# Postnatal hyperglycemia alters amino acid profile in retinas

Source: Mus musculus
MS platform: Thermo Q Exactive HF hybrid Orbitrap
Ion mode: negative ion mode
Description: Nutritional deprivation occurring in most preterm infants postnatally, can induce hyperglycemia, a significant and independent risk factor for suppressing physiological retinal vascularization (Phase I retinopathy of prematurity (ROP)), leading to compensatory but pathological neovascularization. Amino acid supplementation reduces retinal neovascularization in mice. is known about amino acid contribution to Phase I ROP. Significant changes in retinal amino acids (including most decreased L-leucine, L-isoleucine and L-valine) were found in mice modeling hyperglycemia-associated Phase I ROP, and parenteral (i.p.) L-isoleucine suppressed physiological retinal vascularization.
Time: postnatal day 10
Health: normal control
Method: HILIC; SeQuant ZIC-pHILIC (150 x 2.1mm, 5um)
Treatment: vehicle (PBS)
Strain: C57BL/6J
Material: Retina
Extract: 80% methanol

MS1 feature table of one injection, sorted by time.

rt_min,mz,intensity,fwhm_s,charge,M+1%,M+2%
0.11,146.9648,1.2e5,6,-,-,-
0.11,89.0078,2.8e4,12,-,-,-
0.13,96.9686,1.5e5,12,-,-,-
0.13,120.0687,1.5e5,8,-,-,-
0.13,161.0444,1.4e5,7,-,-,-
0.13,72.0079,1.3e5,8,-,-,-
0.13,165.0398,1.3e5,9,-,-,-
0.13,148.0427,1.3e5,8,-,-,-
0.13,161.0081,1.3e5,6,-,-,-
0.13,122.0843,1.3e5,6,-,-,-
0.13,227.2010,1.2e5,9,-,-,-
0.13,281.2484,1.2e5,9,1,20,-
0.13,131.0338,1.1e5,6,-,-,-
0.13,111.0076,9.8e4,9,-,-,-
0.13,135.0440,9.7e4,9,-,-,-
0.13,92.0463,9.0e4,8,-,-,-
0.13,99.0076,8.9e4,9,-,-,-
0.13,174.0979,7.7e4,8,-,-,-
0.13,213.1853,7.4e4,12,-,-,-
0.13,118.0498,7.3e4,8,-,-,-
0.13,266.0892,7.3e4,6,-,-,-
0.13,128.0705,7.0e4,8,-,-,-
0.13,124.0392,5.9e4,8,-,-,-
0.13,145.0971,5.1e4,8,-,-,-
0.13,193.0709,4.7e4,8,-,-,-
0.13,129.0182,4.6e4,11,-,-,-
0.13,113.0475,4.6e4,8,-,-,-
0.13,119.0338,4.4e4,6,-,-,-
0.13,154.0565,4.2e4,8,-,-,-
0.13,330.9995,4.2e4,9,-,-,-
0.13,239.0591,3.9e4,9,-,-,-
0.13,150.0549,3.7e4,8,-,-,-
0.13,114.9333,3.1e4,6,-,-,-
0.13,104.9989,3.1e4,9,-,-,-
0.13,253.2170,2.8e4,11,-,-,-
0.13,143.0815,2.3e4,10,-,-,-
0.13,177.0397,2.3e4,14,-,-,-
0.13,248.9728,2.0e4,145,-,-,-
0.15,169.0972,1.2e5,135,-,-,-
0.15,122.0236,7.8e4,9,-,-,-
